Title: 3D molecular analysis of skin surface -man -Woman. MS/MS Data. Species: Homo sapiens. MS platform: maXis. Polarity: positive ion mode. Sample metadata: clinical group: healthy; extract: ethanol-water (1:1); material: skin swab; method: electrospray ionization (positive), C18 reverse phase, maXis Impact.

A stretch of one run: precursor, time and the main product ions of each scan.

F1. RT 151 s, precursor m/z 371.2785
mz,intensity
369.296,161
369.156,157
369.099,220
354.222,142
328.204,138
327.205,338
326.174,193
309.189,153
283.180,212
261.157,145
222.105,201
220.025,185
193.891,236
177.112,999
177.048,134
164.847,185
133.085,826
111.883,189

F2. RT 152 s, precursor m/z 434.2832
mz,intensity
432.228,441
428.888,516
407.250,537
388.201,505
372.233,999
355.670,634
344.056,451
340.353,462
303.083,484
292.079,473
263.099,505
237.112,494
235.086,634
209.072,570
193.971,473
179.069,688
156.952,559
145.124,613

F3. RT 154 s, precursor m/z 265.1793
mz,intensity
254.161,500
249.109,999
229.127,402
228.080,470
175.065,500
173.039,588
173.007,392
172.087,500
170.049,431
167.024,441
165.095,490
155.105,441
139.037,421
135.079,392
131.084,460
115.054,402
111.044,568
109.026,480

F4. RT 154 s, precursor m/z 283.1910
mz,intensity
281.131,510
265.138,999
254.091,388
252.084,330
251.075,633
243.234,367
243.138,395
243.088,345
242.108,453
242.077,496
235.133,410
223.127,352
223.094,352
220.067,381
200.027,417
164.061,374
150.012,381
141.091,338

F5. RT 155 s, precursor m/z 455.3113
mz,intensity
438.215,617
431.294,647
348.957,647
306.932,734
282.155,999
267.153,647
265.131,749
245.096,822
225.147,647
223.097,661
221.074,647
215.138,632
186.123,705
155.069,647
151.072,676
133.090,676
123.041,617
109.032,852

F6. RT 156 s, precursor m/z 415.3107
mz,intensity
413.209,370
379.169,379
371.222,827
356.180,396
342.987,353
342.920,345
336.129,336
330.107,439
290.092,482
283.178,465
253.188,379
244.141,422
224.070,396
221.140,637
177.110,999
134.087,396
133.086,930
95.099,353

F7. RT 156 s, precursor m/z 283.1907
mz,intensity
281.133,999
273.090,356
266.156,305
265.142,770
257.149,350
251.085,337
246.850,395
209.075,324
196.834,312
189.086,350
188.110,324
187.108,286
158.999,356
157.039,331
145.047,274
139.124,375
137.057,324
109.103,318

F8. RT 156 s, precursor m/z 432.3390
mz,intensity
416.253,319
415.254,999
413.074,59
405.805,79
374.117,82
372.227,67
367.049,58
309.197,69
279.091,67
265.161,168
260.193,69
221.137,92
178.117,59
177.110,188
167.124,60
133.087,179
123.048,66
99.115,59

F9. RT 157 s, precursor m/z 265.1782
mz,intensity
249.101,554
247.126,999
241.047,456
233.169,771
231.125,630
219.040,565
218.090,673
217.993,554
209.118,456
203.027,456
191.045,630
181.125,630
169.015,500
167.080,543
163.114,576
157.067,500
141.955,662
111.044,565

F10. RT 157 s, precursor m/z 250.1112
mz,intensity
232.076,589
228.047,753
213.102,688
213.038,884
193.066,999
191.975,851
190.127,884
189.138,901
184.057,868
170.015,819
162.061,769
141.995,638
133.097,786
110.981,704
107.096,688
107.061,868
98.975,655
83.959,753

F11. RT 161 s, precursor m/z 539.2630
mz,intensity
537.223,999
536.239,435
434.951,504
394.836,534
381.256,396
381.093,405
357.131,435
347.156,445
327.116,455
320.103,396
313.078,435
309.139,484
297.161,405
297.117,484
295.107,484
225.075,554
206.124,455
168.813,544

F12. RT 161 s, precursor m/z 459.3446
mz,intensity
457.103,551
438.131,338
416.137,419
415.253,610
401.124,353
351.199,375
305.082,470
298.144,308
297.103,360
283.179,360
267.098,338
221.138,397
205.122,404
197.077,353
177.110,543
176.112,323
134.082,573
133.085,999

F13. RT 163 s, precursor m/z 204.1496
mz,intensity
202.179,320
187.096,231
186.954,157
186.111,162
182.086,300
176.131,212
173.060,197
162.061,217
159.122,463
158.119,999
145.935,177
145.064,182
143.105,246
132.101,266
132.075,172
121.102,217
113.115,217
109.030,300

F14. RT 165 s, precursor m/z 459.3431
mz,intensity
441.261,290
399.182,290
399.115,338
375.242,324
371.232,304
341.142,324
328.190,290
309.202,520
297.168,297
283.175,594
265.163,405
262.087,311
224.992,412
221.135,999
215.068,317
177.110,385
133.085,830
111.086,304

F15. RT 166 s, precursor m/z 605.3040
mz,intensity
603.714,359
603.212,999
602.204,359
556.106,287
555.187,359
544.317,340
497.600,294
452.092,287
418.121,287
344.093,340
334.063,326
330.968,294
309.125,313
283.115,300
238.047,405
201.087,326
189.088,307
96.989,366

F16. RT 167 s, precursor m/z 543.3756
mz,intensity
541.584,562
541.183,638
500.288,587
481.276,470
459.181,470
370.055,529
349.179,940
305.158,613
289.097,470
287.136,487
261.132,705
257.159,546
205.054,529
195.120,974
193.146,479
177.112,772
151.096,629
133.083,999

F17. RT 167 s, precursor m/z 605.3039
mz,intensity
603.391,449
602.713,476
602.326,458
587.327,999
549.210,550
543.934,467
543.299,458
521.261,449
516.166,495
483.671,467
363.178,440
273.117,522
262.048,476
252.153,577
184.130,486
170.077,476
167.062,467
132.098,440

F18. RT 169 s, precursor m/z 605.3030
mz,intensity
603.224,309
589.316,532
588.323,605
587.326,999
574.573,342
543.308,519
536.256,355
507.221,375
503.151,309
499.264,315
441.077,309
305.180,361
295.130,342
279.114,348
189.000,434
177.053,361
133.093,368
82.955,335

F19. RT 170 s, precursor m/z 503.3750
mz,intensity
475.677,178
460.278,269
353.223,174
327.205,333
310.204,190
309.191,507
265.167,345
225.102,178
223.145,210
221.138,999
220.119,254
217.089,174
185.087,194
178.114,182
177.113,943
175.092,202
134.089,182
133.085,892

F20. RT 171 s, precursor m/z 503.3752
mz,intensity
488.215,226
414.729,240
353.221,231
327.207,231
318.055,226
309.191,321
283.180,212
280.093,235
275.152,208
266.162,244
263.135,235
244.987,208
231.982,240
221.139,497
177.111,999
133.086,886
132.888,258
131.068,208

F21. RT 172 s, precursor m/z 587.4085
mz,intensity
585.290,999
543.304,865
500.160,378
499.273,391
393.210,704
350.184,570
317.271,468
305.162,468
291.117,339
287.148,474
257.139,551
221.147,596
217.102,615
199.100,448
155.069,480
133.087,621
127.047,359
99.045,468

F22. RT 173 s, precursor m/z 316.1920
mz,intensity
313.134,569
306.162,486
305.163,999
281.146,560
276.090,504
265.134,430
263.125,458
259.090,476
252.106,448
235.069,448
221.862,541
209.103,439
207.149,588
195.126,486
186.082,523
175.100,513
120.083,476
112.085,420

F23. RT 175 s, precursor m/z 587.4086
mz,intensity
585.284,999
584.288,320
499.267,405
438.245,320
420.239,308
319.121,302
305.151,491
289.167,405
287.147,491
244.134,320
243.126,411
239.154,417
235.130,325
155.070,451
134.090,411
133.082,508
130.056,308
99.044,605

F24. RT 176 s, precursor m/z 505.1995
mz,intensity
503.306,400
502.127,617
499.012,556
485.238,426
459.149,408
427.100,469
422.870,417
360.992,426
352.083,408
343.104,999
324.071,435
293.144,408
283.198,408
248.102,478
246.066,556
229.102,452
209.149,443
181.042,548

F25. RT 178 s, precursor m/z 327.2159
mz,intensity
325.190,602
316.678,487
316.182,999
311.179,384
305.148,391
301.085,410
297.673,442
296.143,352
263.148,339
261.118,404
241.010,346
231.113,359
230.112,596
227.962,397
225.048,352
186.093,416
181.059,391
113.054,346

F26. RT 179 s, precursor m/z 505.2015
mz,intensity
485.327,641
387.131,656
335.658,656
321.211,999
309.094,776
305.083,686
295.079,716
285.128,656
269.148,671
259.131,716
250.097,790
215.085,716
195.182,716
177.160,686
166.089,701
134.068,641
133.099,805
132.048,671

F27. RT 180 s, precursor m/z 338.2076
mz,intensity
336.164,272
335.652,434
328.179,282
327.672,324
327.168,999
322.904,282
321.172,272
307.170,335
305.159,602
304.145,298
274.139,309
267.156,377
254.142,267
252.127,345
225.003,293
221.160,277
194.912,272
175.049,309

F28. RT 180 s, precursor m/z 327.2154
mz,intensity
311.067,406
301.980,479
296.177,699
283.135,422
276.196,430
267.153,520
264.156,487
252.138,479
245.046,430
241.146,560
230.106,999
220.122,471
219.127,463
213.172,414
178.119,495
159.095,422
154.095,422
149.060,447

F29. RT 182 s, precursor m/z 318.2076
mz,intensity
316.170,482
307.678,534
307.176,999
303.136,784
285.161,465
284.065,534
272.064,439
263.143,732
256.074,465
241.137,482
232.128,508
219.075,430
211.206,456
210.112,577
189.162,448
181.062,448
165.095,439
143.076,448

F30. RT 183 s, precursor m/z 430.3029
mz,intensity
424.238,808
421.733,779
386.148,837
365.114,837
360.701,823
360.176,735
345.164,779
280.119,808
249.157,720
216.121,940
202.047,881
189.069,705
176.102,750
159.066,867
133.086,779
127.073,720
115.038,999
102.089,676

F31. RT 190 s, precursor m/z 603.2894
mz,intensity
559.786,639
531.112,652
519.671,799
500.035,626
471.117,626
428.141,639
405.164,652
337.034,652
322.128,613
319.114,999
286.103,613
266.155,639
261.087,892
240.146,639
194.093,679
182.024,679
153.069,666
134.098,613

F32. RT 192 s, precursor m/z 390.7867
mz,intensity
389.195,185
389.125,145
382.219,999
362.221,230
349.175,204
329.691,145
318.218,135
296.149,243
263.151,141
252.124,178
241.129,191
230.114,195
211.165,128
196.097,128
189.115,130
133.065,132
119.054,139
74.998,132

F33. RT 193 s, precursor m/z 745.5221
mz,intensity
742.449,543
742.387,999
741.389,417
702.080,401
675.688,409
675.305,456
622.696,417
557.336,393
531.708,448
501.206,425
486.168,346
466.262,370
447.272,346
405.188,362
395.183,393
341.190,417
201.123,378
176.096,496

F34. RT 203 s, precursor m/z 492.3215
mz,intensity
490.273,999
489.771,738
489.204,358
487.577,312
482.790,340
481.256,726
470.268,329
461.766,613
461.262,789
451.283,335
440.253,335
438.131,340
377.310,318
297.145,920
274.126,340
213.180,312
160.169,323
133.081,312

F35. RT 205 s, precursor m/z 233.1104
mz,intensity
231.101,616
228.061,500
225.057,550
221.773,450
217.107,666
209.083,699
205.986,833
198.086,883
195.134,300
191.135,600
186.057,749
147.086,699
144.963,916
142.019,999
137.015,649
131.906,633
111.052,699

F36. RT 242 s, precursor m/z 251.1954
mz,intensity
249.146,752
249.119,520
233.151,999
209.109,438
204.172,520
197.141,643
191.179,397
166.027,711
148.851,465
143.088,424
111.028,834

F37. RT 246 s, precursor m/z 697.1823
mz,intensity
695.419,990
693.428,513
682.416,477
676.584,549
569.382,513
549.980,531
506.796,504
419.257,801
383.093,549
345.176,459
323.845,495
309.192,999
276.167,648
243.151,882
199.124,567
177.056,459
155.102,522
114.104,486

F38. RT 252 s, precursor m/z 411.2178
mz,intensity
409.257,637
409.217,594
394.270,594
393.248,637
375.285,681
372.084,782
365.172,637
274.720,594
263.090,855
252.062,637
226.074,637
225.150,999
203.095,855
191.012,666
183.099,724
163.079,637
125.094,623
122.922,956

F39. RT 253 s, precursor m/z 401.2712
mz,intensity
399.154,763
383.253,727
383.203,799
368.248,799
357.203,908
297.155,781
265.792,890
261.138,781
237.075,944
236.081,999
223.062,926
192.080,854
166.076,944
157.103,872
128.866,745
105.069,817
104.963,745
99.080,854

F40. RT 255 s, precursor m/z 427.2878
mz,intensity
425.258,999
409.244,435
395.813,458
395.267,458
385.113,383
369.195,360
367.125,353
345.194,353
340.941,443
337.119,421
293.138,345
285.081,421
181.046,338
167.073,435
155.102,353
127.885,345
122.105,338
107.089,345

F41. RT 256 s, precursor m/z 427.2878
mz,intensity
425.248,999
424.341,227
417.157,222
392.124,288
389.865,313
333.155,298
292.187,247
257.107,232
249.144,308
241.808,318
227.125,227
221.157,282
208.255,222
207.148,318
163.112,282
154.060,237
111.078,207
88.065,257

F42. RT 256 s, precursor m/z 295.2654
mz,intensity
293.244,502
278.211,282
277.211,999
275.254,271
262.177,282
260.212,265
257.240,310
236.144,277
217.101,277
205.117,310
182.070,339
160.132,739
143.992,282
137.134,339
137.029,277
135.111,316
121.104,322
109.107,333

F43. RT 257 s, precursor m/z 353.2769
mz,intensity
351.209,999
351.168,285
351.109,273
338.237,308
306.141,279
294.235,372
274.146,285
253.137,290
220.046,256
205.156,285
196.061,273
183.105,319
167.072,319
161.140,267
116.929,366
108.074,261
102.065,308
81.987,290

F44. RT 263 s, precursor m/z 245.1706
mz,intensity
242.037,537
236.169,746
235.106,522
226.094,671
205.122,567
204.980,760
203.921,581
201.109,611
189.146,999
189.042,507
171.100,611
165.023,626
161.069,656
151.020,522
147.976,626
143.000,730
125.094,492
110.977,730

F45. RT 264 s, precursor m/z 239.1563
mz,intensity
237.035,884
228.065,999
223.130,480
221.225,653
201.098,864
198.959,807
196.139,672
193.083,615
163.078,711
151.037,826
139.143,634
133.083,615

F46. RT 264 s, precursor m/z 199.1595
mz,intensity
197.127,288
197.068,254
185.030,474
182.968,406
181.077,457
171.146,271
170.992,262
158.961,288
157.009,372
153.091,618
143.103,372
135.081,999
127.096,347
126.104,500
125.098,313
121.104,347
99.907,347
97.103,483

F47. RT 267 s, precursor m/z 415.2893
mz,intensity
413.254,547
399.297,547
381.218,571
366.146,571
339.076,714
335.217,559
229.109,654
227.158,524
227.128,571
227.059,559
217.112,666
204.069,583
181.048,999
175.123,595
153.047,571
123.990,571
97.107,571
82.046,547

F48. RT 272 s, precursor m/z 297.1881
mz,intensity
295.202,450
295.120,320
256.262,397
246.210,435
238.219,336
237.225,366
221.151,343
205.085,389
201.880,404
181.115,366
175.115,313
139.112,404
138.004,427
133.063,381
119.087,343
107.049,999
103.010,320
91.060,404

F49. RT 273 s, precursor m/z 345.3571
mz,intensity
343.222,655
315.152,810
304.041,862
303.258,724
299.161,862
276.199,758
264.130,948
261.852,999
240.238,637
229.042,999
215.094,896
209.057,637
167.116,689
163.076,655
150.138,672
145.097,672
105.034,741
100.922,948

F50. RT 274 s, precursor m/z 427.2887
mz,intensity
425.213,999
407.274,370
393.133,370
361.265,387
357.097,964
351.180,525
309.209,439
303.087,405
291.171,474
235.124,413
217.136,387
216.257,422
216.128,396
157.066,405
155.107,387
137.059,482
133.109,422
107.087,413

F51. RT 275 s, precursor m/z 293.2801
mz,intensity
288.082,301
282.165,306
279.021,311
273.155,279
267.107,285
257.292,242
257.162,269
204.997,231
197.119,290
193.077,274
192.105,279
182.123,247
160.131,999
147.117,274
147.082,231
125.096,263
120.025,274
104.069,220

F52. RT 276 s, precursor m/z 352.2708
mz,intensity
350.212,531
333.180,406
309.195,489
306.071,427
293.170,999
293.137,510
241.078,448
231.092,489
223.130,489
210.819,406
209.149,427
196.862,375
165.108,624
165.021,510
163.071,385
130.998,614
125.869,448
121.065,489

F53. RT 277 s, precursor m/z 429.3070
mz,intensity
427.266,587
427.211,999
414.283,500
409.215,637
396.244,674
387.221,599
383.178,649
369.049,612
298.700,537
290.000,662
289.123,774
276.116,699
244.119,512
227.998,525
223.132,500
183.078,587
173.080,574
169.085,487

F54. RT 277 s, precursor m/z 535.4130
mz,intensity
533.300,999
533.268,556
518.252,426
459.279,400
433.254,504
411.162,408
403.255,382
390.202,417
332.083,365
309.135,365
294.017,408
227.155,408
222.141,382
221.053,400
210.781,452
172.108,391
142.088,495
133.084,469

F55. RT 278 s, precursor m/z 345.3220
mz,intensity
343.148,255
343.049,331
327.180,261
316.162,305
309.268,407
309.209,267
301.344,293
298.098,331
281.216,293
251.199,395
227.219,325
226.216,999
225.903,331
199.020,280
163.076,395
157.059,363
151.931,274
105.030,261

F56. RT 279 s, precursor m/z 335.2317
mz,intensity
333.201,999
333.170,591
324.110,489
317.165,561
307.106,448
301.133,438
298.287,397
275.112,418
266.080,387
257.813,479
256.224,530
238.081,418
237.151,438
235.096,479
195.201,520
147.118,438
97.975,438
95.049,438

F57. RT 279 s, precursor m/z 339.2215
mz,intensity
337.194,337
337.168,448
337.100,999
311.387,288
295.254,337
281.701,313
276.044,294
257.133,392
250.163,331
207.143,288
189.091,331
189.015,300
163.063,313
157.091,300
153.096,288
151.113,282
139.115,355
131.005,331

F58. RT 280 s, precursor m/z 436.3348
mz,intensity
433.338,775
414.159,999
406.178,758
390.160,861
378.208,758
364.328,775
292.191,740
275.159,706
274.743,965
267.124,878
251.162,723
223.130,947
209.112,758
175.018,689
161.889,792
141.096,740
123.079,758
112.047,654

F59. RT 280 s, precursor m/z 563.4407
mz,intensity
561.324,999
555.089,386
547.943,338
543.318,372
534.172,393
489.351,324
462.300,351
396.197,344
395.101,310
377.230,324
358.136,310
326.120,358
295.237,386
295.134,324
265.160,344
223.100,310
212.127,365
124.083,338

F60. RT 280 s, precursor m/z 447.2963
mz,intensity
433.197,294
429.246,999
397.026,331
363.246,300
352.128,294
291.156,276
274.163,294
259.145,300
235.100,300
227.125,502
221.143,276
217.136,276
193.119,288
177.051,337
148.119,306
137.059,294
125.098,343
97.075,282
